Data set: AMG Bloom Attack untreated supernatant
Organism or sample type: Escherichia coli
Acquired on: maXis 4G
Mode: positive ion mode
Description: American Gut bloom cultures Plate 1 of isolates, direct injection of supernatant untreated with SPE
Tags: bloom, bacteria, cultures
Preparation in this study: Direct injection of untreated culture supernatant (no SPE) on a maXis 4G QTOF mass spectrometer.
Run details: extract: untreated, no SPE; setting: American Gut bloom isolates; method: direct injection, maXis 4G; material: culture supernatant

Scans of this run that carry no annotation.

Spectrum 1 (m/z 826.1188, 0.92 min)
strong (>30%): 622.029
medium (5-30%): 146.062 188.072 205.098 540.006 623.033
weak (<5%): 189.074 206.099 245.936 477.993

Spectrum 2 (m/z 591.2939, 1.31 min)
strong (>30%): 332.146 591.293
medium (5-30%): 110.072 129.103 178.135 223.157 240.134 251.151 333.149 361.201

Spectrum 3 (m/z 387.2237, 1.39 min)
strong (>30%): 187.108
medium (5-30%): 128.108 173.093 173.128 188.111 215.139
weak (<5%): 86.096 116.071 201.128 353.174

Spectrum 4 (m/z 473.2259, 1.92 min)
strong (>30%): 229.156 249.091
medium (5-30%): 150.056 151.064 157.098 168.066 214.054 245.115
weak (<5%): 201.126 413.242

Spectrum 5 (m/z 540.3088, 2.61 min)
strong (>30%): 200.140 215.140
medium (5-30%): 86.097 155.118 183.149 211.145 216.143 228.135 316.188 417.740

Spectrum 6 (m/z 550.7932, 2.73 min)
strong (>30%): 230.115
medium (5-30%): 136.076 155.082 213.087 217.134 231.118 235.146 263.139 337.225 365.218

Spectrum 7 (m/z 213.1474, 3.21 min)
strong (>30%): 213.149
medium (5-30%): 89.051 113.964 131.935 167.958 186.989 190.070 195.062 197.124

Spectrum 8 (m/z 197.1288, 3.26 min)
strong (>30%): 197.131
medium (5-30%): 95.050 110.069 115.947 149.987 154.071 167.090 174.978 178.085 185.026

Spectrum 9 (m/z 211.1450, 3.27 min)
strong (>30%): 86.097 211.143
medium (5-30%): 140.050 148.079 154.076 168.123 169.075 183.141 195.145 196.097

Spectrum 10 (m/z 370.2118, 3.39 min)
strong (>30%): 178.063 206.054 229.156 273.134 301.133
medium (5-30%): 86.098 179.058 184.157 274.136 301.107

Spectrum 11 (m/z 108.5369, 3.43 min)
strong (>30%): 87.007 96.008
medium (5-30%): 101.025

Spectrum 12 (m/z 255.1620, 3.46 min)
strong (>30%): 195.138
medium (5-30%): 89.058 109.105 122.051 148.046 166.127 168.146 180.998 192.965 255.159

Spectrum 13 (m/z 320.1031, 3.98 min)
strong (>30%): 252.116
medium (5-30%): 86.099 149.008 154.944 157.046 176.141 252.055 275.909 306.168 317.098

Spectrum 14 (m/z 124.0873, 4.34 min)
strong (>30%): 124.086
medium (5-30%): 84.958
weak (<5%): 82.062 83.060 110.013

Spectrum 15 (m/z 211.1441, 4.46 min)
strong (>30%): 211.146
medium (5-30%): 80.950 128.084 143.997 152.084 152.973 164.100 183.148 199.068 199.097

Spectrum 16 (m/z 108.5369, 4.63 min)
strong (>30%): 87.005 96.009
medium (5-30%): 77.999 86.006 95.977
weak (<5%): 95.011 106.034

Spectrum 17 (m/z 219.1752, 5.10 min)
strong (>30%): 219.177
medium (5-30%): 97.996 119.109 130.056 134.991 163.078 170.977 172.951 190.965 200.137

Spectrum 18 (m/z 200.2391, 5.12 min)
strong (>30%): 200.235
medium (5-30%): 97.994 104.017 111.083 157.043 159.968 162.008 165.909 166.016 195.019

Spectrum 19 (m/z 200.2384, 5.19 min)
strong (>30%): 200.241
medium (5-30%): 82.947 119.971 125.961 128.948 131.969 135.959 141.965 164.929 195.955

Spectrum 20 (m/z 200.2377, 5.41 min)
strong (>30%): 200.240
medium (5-30%): 100.076 125.964 151.981 164.931 171.089 178.987 182.078 182.976 196.982

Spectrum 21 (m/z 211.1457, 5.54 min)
strong (>30%): 211.147
medium (5-30%): 86.097 117.089 138.127 139.095 153.130 158.031 177.123 183.151 195.100

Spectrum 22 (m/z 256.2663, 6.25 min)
strong (>30%): 256.265
medium (5-30%): 80.946 88.076 99.117 102.091 140.905 172.952 182.101 198.863 238.071

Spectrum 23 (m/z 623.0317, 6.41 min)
strong (>30%): 245.936 246.919 393.972 413.975 455.989 475.994 477.990 540.007 558.016 623.030

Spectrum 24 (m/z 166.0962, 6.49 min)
strong (>30%): 124.089 166.097
medium (5-30%): 84.962 107.064 120.076 121.081 125.073 147.082 148.084 162.010

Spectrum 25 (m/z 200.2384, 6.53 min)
strong (>30%): 200.240
medium (5-30%): 80.949 158.967 177.018 195.007

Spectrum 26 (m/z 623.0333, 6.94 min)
strong (>30%): 243.939 245.937 246.923 269.938 393.974 540.005 623.035
medium (5-30%): 287.948 413.980 455.990

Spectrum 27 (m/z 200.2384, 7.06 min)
strong (>30%): 200.240
medium (5-30%): 82.945 99.043 157.180
weak (<5%): 181.031

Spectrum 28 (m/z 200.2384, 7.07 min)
strong (>30%): 200.240
medium (5-30%): 80.945 82.945 83.930 130.965 141.067 161.057 164.932 193.973

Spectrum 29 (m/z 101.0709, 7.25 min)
strong (>30%): 101.071
medium (5-30%): 97.028

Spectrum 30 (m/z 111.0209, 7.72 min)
strong (>30%): 88.007 97.010 106.016
medium (5-30%): 83.996 87.043 88.116 96.009 98.008
weak (<5%): 89.003

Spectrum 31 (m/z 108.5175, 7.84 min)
strong (>30%): 80.052 86.007 99.948

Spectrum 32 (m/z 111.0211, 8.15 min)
strong (>30%): 88.004 97.010 106.016
medium (5-30%): 83.999 93.044 107.010

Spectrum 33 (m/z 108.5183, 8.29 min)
strong (>30%): 93.044 106.017

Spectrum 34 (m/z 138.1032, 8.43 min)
strong (>30%): 138.105
medium (5-30%): 97.076 119.066 121.018

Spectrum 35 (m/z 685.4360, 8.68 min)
strong (>30%): 685.433
medium (5-30%): 184.888 190.900 209.143 225.042 273.175 284.819 328.067 347.824 489.428

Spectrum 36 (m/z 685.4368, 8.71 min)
strong (>30%): 685.435
weak (<5%): 157.030 186.129 228.814 264.827 347.118 384.767 388.679 497.841 665.456

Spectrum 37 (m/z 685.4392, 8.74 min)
strong (>30%): 685.433
weak (<5%): 79.064 117.091 140.067 175.128 302.217 332.054 414.973 518.029 609.401

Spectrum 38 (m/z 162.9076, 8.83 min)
strong (>30%): 75.025 79.059 96.042 114.958 123.091 132.083 132.971 147.074 147.101 155.067

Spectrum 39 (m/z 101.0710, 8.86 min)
strong (>30%): 101.072
medium (5-30%): 99.983 100.078 101.107

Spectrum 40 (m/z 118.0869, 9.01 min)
strong (>30%): 118.086
weak (<5%): 94.939

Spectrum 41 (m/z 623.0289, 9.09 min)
strong (>30%): 243.942 245.941 413.978 540.004 558.021 623.026
medium (5-30%): 204.975 246.919 351.960 475.995

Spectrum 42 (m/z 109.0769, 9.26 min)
strong (>30%): 109.076
weak (<5%): 108.057

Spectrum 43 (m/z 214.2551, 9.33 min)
strong (>30%): 214.255
medium (5-30%): 85.103 133.936 143.081 153.060 154.098 157.029 172.047
weak (<5%): 115.057 142.088

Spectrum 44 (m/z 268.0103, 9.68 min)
strong (>30%): 210.050
medium (5-30%): 82.940 85.103 98.112 111.114 129.102 168.035 195.093 221.099 226.258

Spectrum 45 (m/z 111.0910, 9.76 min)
strong (>30%): 111.091
medium (5-30%): 96.009 97.011 106.014

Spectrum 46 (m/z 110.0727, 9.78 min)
strong (>30%): 110.072
medium (5-30%): 82.064 89.002 94.053 97.009 106.023

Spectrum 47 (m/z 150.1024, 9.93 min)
strong (>30%): 150.101
medium (5-30%): 82.939 107.072 109.059 109.073 117.956 121.079 123.082 133.078 134.090

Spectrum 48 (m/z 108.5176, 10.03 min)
strong (>30%): 87.005 96.009
medium (5-30%): 88.005 89.007 95.011 96.127 97.010 98.013 105.016 106.013

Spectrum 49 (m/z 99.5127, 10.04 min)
strong (>30%): 97.009
medium (5-30%): 87.003 88.004 89.000 96.009 98.009
weak (<5%): 79.000 90.930 93.039 95.946

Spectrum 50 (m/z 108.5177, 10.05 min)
strong (>30%): 87.005 96.010
medium (5-30%): 77.999 86.006 95.012 97.009 105.014 106.013
weak (<5%): 98.011

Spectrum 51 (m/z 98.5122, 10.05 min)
strong (>30%): 87.005 96.009 97.011
medium (5-30%): 78.997 86.939 88.003 95.011
weak (<5%): 77.999 88.025 90.948

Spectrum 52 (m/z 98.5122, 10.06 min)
strong (>30%): 87.004 96.009
medium (5-30%): 77.998 88.005 97.010
weak (<5%): 95.013

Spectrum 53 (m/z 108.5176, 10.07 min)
strong (>30%): 87.004 96.010
medium (5-30%): 77.999 86.008 95.012 105.015
weak (<5%): 99.947 104.018

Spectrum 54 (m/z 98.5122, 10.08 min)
strong (>30%): 87.004 96.010
medium (5-30%): 77.999 97.010
weak (<5%): 86.008 90.949 95.011

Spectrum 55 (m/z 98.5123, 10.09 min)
strong (>30%): 87.004 96.009
medium (5-30%): 77.999
weak (<5%): 86.007 88.005 90.946 95.011

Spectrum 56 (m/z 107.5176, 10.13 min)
strong (>30%): 86.008 87.005 95.013
medium (5-30%): 77.003 78.000 88.934 96.012 98.015 102.025 104.016

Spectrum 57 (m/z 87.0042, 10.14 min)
strong (>30%): 75.010 77.988

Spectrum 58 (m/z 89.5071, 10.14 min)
strong (>30%): 87.004
medium (5-30%): 86.008
weak (<5%): 77.999

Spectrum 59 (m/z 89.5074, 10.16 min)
strong (>30%): 87.004
weak (<5%): 88.004

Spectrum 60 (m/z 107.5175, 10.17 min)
strong (>30%): 86.007 87.004 95.012 96.010
medium (5-30%): 84.016 93.020 94.013 97.029 98.012 104.021

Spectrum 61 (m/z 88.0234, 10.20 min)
strong (>30%): 77.997 86.006 86.027

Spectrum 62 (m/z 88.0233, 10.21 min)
strong (>30%): 86.007
medium (5-30%): 77.999 81.996

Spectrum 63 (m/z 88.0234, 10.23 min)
strong (>30%): 76.513 78.001 85.521 85.801

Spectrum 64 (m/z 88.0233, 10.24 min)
strong (>30%): 77.997 86.006

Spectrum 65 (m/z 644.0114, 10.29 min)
strong (>30%): 644.014
medium (5-30%): 212.866 227.965 261.015 334.956 368.780 380.969 454.029 474.201 594.683

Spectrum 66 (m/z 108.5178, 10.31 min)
strong (>30%): 87.005 96.010
medium (5-30%): 86.005 95.012 97.033 105.014
weak (<5%): 83.004 87.074 89.939 97.012

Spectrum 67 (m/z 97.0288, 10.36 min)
strong (>30%): 87.004
medium (5-30%): 78.000 86.005 94.019

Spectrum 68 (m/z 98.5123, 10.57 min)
strong (>30%): 87.004 96.010
medium (5-30%): 80.013 88.025 97.011
weak (<5%): 93.062

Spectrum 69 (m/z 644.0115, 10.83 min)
strong (>30%): 644.014
medium (5-30%): 236.923 266.951 268.988 296.823 386.857 404.978 467.950 483.883 494.014

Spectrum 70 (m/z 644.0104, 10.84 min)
strong (>30%): 644.008
medium (5-30%): 230.936 271.994 363.408 387.190 392.087 434.860 446.966 492.844 637.722

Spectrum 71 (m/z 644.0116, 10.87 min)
strong (>30%): 644.012
medium (5-30%): 124.992 125.072 185.044 310.913 377.949 392.943 430.957 433.441 534.838

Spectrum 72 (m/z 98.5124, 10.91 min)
strong (>30%): 87.004 96.009
medium (5-30%): 87.028 88.026 90.939 95.012

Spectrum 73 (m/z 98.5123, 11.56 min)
strong (>30%): 96.009
medium (5-30%): 77.999 87.002 90.946 97.012

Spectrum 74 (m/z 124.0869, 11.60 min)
strong (>30%): 124.087
medium (5-30%): 83.061

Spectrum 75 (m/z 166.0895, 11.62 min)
strong (>30%): 120.080 124.085
medium (5-30%): 121.088 125.076 150.062
weak (<5%): 125.094 135.088 137.052 147.090 149.058

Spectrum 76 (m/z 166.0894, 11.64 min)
strong (>30%): 120.080 124.088
medium (5-30%): 84.960 121.072 121.095 125.086 131.051 139.123 149.062 151.006

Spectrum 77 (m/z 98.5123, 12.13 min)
strong (>30%): 87.005 96.010
medium (5-30%): 78.999 86.006

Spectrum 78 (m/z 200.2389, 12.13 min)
strong (>30%): 200.239
medium (5-30%): 80.947 148.062 177.980

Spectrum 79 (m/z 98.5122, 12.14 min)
strong (>30%): 87.005 96.010
medium (5-30%): 86.008 87.061 88.024 90.951 96.965

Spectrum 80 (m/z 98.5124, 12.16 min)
strong (>30%): 87.004 96.009
medium (5-30%): 77.998 86.005 97.009
weak (<5%): 86.910 87.033 87.043 87.059 88.004

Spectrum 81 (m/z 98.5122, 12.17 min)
strong (>30%): 87.004 96.009
medium (5-30%): 78.000 86.944 89.941 95.980
weak (<5%): 90.946

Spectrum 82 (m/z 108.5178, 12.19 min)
strong (>30%): 87.004 96.009
medium (5-30%): 77.997 86.007 88.991 97.012 105.014
weak (<5%): 82.998 95.013 99.010

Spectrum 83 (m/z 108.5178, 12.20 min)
strong (>30%): 87.004 96.009
medium (5-30%): 77.999 86.007 95.012 97.010 98.014 99.016 100.017 104.017

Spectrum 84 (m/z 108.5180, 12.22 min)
strong (>30%): 87.004 96.010
medium (5-30%): 86.008 97.013 98.018 105.015
weak (<5%): 77.999 90.950 99.015

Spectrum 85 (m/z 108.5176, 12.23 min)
strong (>30%): 87.005 96.010
medium (5-30%): 95.011 105.015
weak (<5%): 87.081 87.114 88.006 90.948 97.011

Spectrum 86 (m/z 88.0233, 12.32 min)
strong (>30%): 76.515 78.063

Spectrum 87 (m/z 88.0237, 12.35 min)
strong (>30%): 87.006
medium (5-30%): 86.907

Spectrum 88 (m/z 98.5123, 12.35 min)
strong (>30%): 87.004 96.010
medium (5-30%): 78.002 87.969 90.950 95.991

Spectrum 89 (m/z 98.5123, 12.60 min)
strong (>30%): 87.004 96.010
medium (5-30%): 78.005 79.026 88.025

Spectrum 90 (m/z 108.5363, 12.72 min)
strong (>30%): 87.004 96.011
medium (5-30%): 77.999 86.006 88.030 95.006 98.014 105.015 106.033

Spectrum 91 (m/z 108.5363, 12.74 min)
strong (>30%): 87.004 96.010
medium (5-30%): 88.026 90.947 95.010 97.009 97.991 99.014 105.002 105.013

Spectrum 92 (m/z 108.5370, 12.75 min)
strong (>30%): 87.003 96.010
medium (5-30%): 77.998 86.006 88.023 90.906 97.024 98.017 99.012 105.015

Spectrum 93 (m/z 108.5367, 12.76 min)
strong (>30%): 87.005 96.010
medium (5-30%): 86.007 86.021 88.022 89.939 95.014 104.998 105.015 106.033

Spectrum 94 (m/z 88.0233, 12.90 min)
strong (>30%): 76.514 77.998
medium (5-30%): 81.030
